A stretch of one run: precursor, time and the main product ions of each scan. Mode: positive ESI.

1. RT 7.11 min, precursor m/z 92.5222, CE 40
56.9651 : 114,
58.9612 : 91,
60.9579 : 999,
71.0293 : 62,
90.0195 : 79

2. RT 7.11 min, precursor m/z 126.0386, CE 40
56.9651 : 305,
64.9550 : 14,
81.0334 : 13,
84.9597 : 999,
91.0101 : 21,
102.9704 : 271,
109.0282 : 35,
120.9807 : 136

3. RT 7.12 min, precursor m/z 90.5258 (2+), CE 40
56.9651 : 999,
58.5048 : 81,
58.8766 : 10,
67.5100 : 396,
74.9754 : 19,
76.5151 : 526,
79.0180 : 74,
85.5204 : 88,
88.0231 : 116,
173.8149 : 10

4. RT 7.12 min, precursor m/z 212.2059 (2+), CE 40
56.9651 : 108,
58.0655 : 999,
63.2991 : 102,
67.5264 : 106,
84.9594 : 589,
88.9527 : 513,
140.1431 : 121,
150.8027 : 102,
197.3387 : 100,
284.2707 : 141

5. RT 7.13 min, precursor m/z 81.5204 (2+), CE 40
56.9651 : 999,
57.3854 : 17,
58.5049 : 40,
67.5100 : 414,
68.5263 : 29,
71.0291 : 122,
74.9753 : 19,
76.5151 : 635,
85.5206 : 93,
88.0229 : 22

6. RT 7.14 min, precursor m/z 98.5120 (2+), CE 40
56.9651 : 699,
67.5100 : 230,
72.9372 : 144,
76.5152 : 370,
85.5204 : 154,
87.0040 : 999,
88.0232 : 161,
96.0096 : 290,
113.9634 : 611,
131.9740 : 382

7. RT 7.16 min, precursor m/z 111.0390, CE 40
56.9651 : 513,
72.9372 : 71,
77.0127 : 85,
79.0179 : 130,
86.0179 : 92,
87.0040 : 999,
88.0040 : 159,
88.0232 : 300,
96.0092 : 241,
97.0096 : 265

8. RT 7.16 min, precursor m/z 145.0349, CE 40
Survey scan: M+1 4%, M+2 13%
56.9650 : 56,
62.9293 : 66,
78.9972 : 76,
84.9597 : 278,
97.0077 : 281,
99.0030 : 57,
102.9704 : 93,
120.9807 : 34,
121.9661 : 100,
122.0191 : 999

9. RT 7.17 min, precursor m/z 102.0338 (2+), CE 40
56.9651 : 999,
58.5048 : 89,
60.0448 : 26,
67.5100 : 452,
70.0128 : 25,
76.5152 : 504,
79.0179 : 272,
85.5204 : 79,
88.0231 : 354,
97.0286 : 38

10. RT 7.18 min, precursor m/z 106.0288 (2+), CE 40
56.8549 : 245,
56.9650 : 267,
64.9549 : 990,
71.5050 : 238,
74.1071 : 266,
76.9211 : 239,
80.5101 : 999,
92.0183 : 258,
128.6842 : 215,
187.5982 : 232

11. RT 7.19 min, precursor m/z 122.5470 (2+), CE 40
56.9650 : 960,
58.5047 : 104,
67.5099 : 485,
70.0126 : 86,
76.5150 : 458,
79.0179 : 935,
85.5205 : 50,
88.0231 : 999,
88.5248 : 40,
97.0285 : 71

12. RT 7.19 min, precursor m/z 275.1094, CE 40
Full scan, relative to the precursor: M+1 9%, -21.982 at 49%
84.9600 : 214,
93.9202 : 102,
179.0992 : 97,
210.9501 : 101,
275.1093 : 999

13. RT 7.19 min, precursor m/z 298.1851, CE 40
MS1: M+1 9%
61.9627 : 856,
64.6136 : 973,
72.2171 : 999,
97.4030 : 940,
134.3711 : 920,
174.9616 : 959

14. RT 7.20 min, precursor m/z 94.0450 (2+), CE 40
59.5213 : 207,
62.0239 : 40,
68.5265 : 163,
71.0291 : 999,
71.5297 : 141,
72.0280 : 69,
80.0343 : 547,
80.5351 : 79,
82.5370 : 42,
100.0244 : 46

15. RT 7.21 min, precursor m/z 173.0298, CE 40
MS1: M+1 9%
71.9295 : 174,
90.9033 : 237,
97.0077 : 123,
99.0031 : 495,
107.9504 : 133,
122.0191 : 999,
125.9607 : 227,
148.9767 : 348,
149.9405 : 145,
150.0143 : 715

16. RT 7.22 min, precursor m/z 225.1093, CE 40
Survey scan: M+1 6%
51.0736 : 201,
84.9595 : 993,
110.1339 : 219,
113.9635 : 366,
117.9801 : 311,
131.9740 : 241,
225.1095 : 999

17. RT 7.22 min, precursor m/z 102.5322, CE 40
56.9651 : 999,
60.0447 : 18,
61.0399 : 22,
70.0127 : 20,
74.9754 : 11,
77.0168 : 12,
79.0178 : 238,
88.0231 : 327,
97.0285 : 31

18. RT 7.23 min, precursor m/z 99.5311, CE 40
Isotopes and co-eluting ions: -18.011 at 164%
56.9651 : 999,
60.0448 : 32,
72.9370 : 48,
74.9756 : 29,
79.0177 : 158,
83.0131 : 31,
86.0179 : 42,
87.0040 : 337,
88.0231 : 227,
96.0092 : 54

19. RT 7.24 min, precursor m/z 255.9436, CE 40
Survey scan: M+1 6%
65.6494 : 431,
82.7587 : 444,
84.9597 : 999,
176.9376 : 809,
193.6393 : 466,
220.3093 : 517,
239.2377 : 489

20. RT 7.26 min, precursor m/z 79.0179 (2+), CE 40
56.9651 : 999,
58.5049 : 62,
60.0447 : 35,
61.0399 : 23,
67.5100 : 496,
74.9754 : 19,
76.5151 : 362,
79.0177 : 56,
85.5206 : 70,
88.0232 : 25

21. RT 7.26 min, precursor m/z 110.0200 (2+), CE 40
56.9651 : 56,
72.9371 : 53,
76.5151 : 34,
77.9987 : 37,
87.0040 : 999,
87.5059 : 47,
88.0231 : 36,
96.0094 : 281,
113.9634 : 288,
131.9740 : 208

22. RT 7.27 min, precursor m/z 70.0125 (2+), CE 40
55.9605 : 188,
56.6626 : 189,
56.9651 : 999,
67.5100 : 404,
76.5153 : 377,
88.3638 : 259,
129.8270 : 220

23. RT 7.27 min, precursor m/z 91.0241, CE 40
56.9651 : 999,
74.9755 : 11,
77.0171 : 11,
79.0181 : 52,
88.0232 : 104

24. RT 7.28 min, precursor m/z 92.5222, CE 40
56.9651 : 85,
58.9611 : 72,
60.9580 : 999,
62.0409 : 49,
90.0196 : 72

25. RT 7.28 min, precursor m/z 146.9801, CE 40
56.9651 : 47,
64.9275 : 679,
84.9595 : 104,
97.0078 : 169,
101.0595 : 45,
111.0380 : 101,
122.0192 : 52,
123.9641 : 999,
124.0150 : 360,
142.0253 : 137

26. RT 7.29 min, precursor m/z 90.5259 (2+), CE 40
56.9651 : 999,
58.5048 : 74,
67.5100 : 383,
74.9754 : 20,
76.5151 : 539,
77.0170 : 40,
79.0179 : 70,
85.5203 : 84,
88.0231 : 132,
169.9088 : 14

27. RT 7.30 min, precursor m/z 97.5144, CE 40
55.9348 : 36,
56.0498 : 361,
56.9651 : 490,
72.9372 : 141,
78.0702 : 36,
86.0062 : 65,
87.0040 : 999,
90.9477 : 143,
96.0093 : 251

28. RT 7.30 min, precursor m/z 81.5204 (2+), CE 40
56.9651 : 999,
58.5049 : 77,
59.5213 : 25,
67.5100 : 355,
71.0293 : 32,
76.5151 : 499,
85.5206 : 105,
132.1579 : 21,
132.6838 : 23,
135.7782 : 21

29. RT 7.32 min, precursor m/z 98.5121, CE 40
56.9651 : 707,
71.0492 : 36,
72.0443 : 33,
72.9372 : 140,
79.0179 : 90,
87.0040 : 999,
88.0064 : 25,
88.0232 : 160,
90.9478 : 81,
96.0094 : 276

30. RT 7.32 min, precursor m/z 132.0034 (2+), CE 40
56.9651 : 346,
72.9372 : 232,
76.5151 : 516,
85.5205 : 450,
86.0963 : 245,
88.0042 : 507,
88.0231 : 271,
97.0096 : 999,
97.0285 : 244,
98.0072 : 362

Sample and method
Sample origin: Canis lupus familiaris
MS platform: Thermo Q Exactive Orbitrap
Material: serum
This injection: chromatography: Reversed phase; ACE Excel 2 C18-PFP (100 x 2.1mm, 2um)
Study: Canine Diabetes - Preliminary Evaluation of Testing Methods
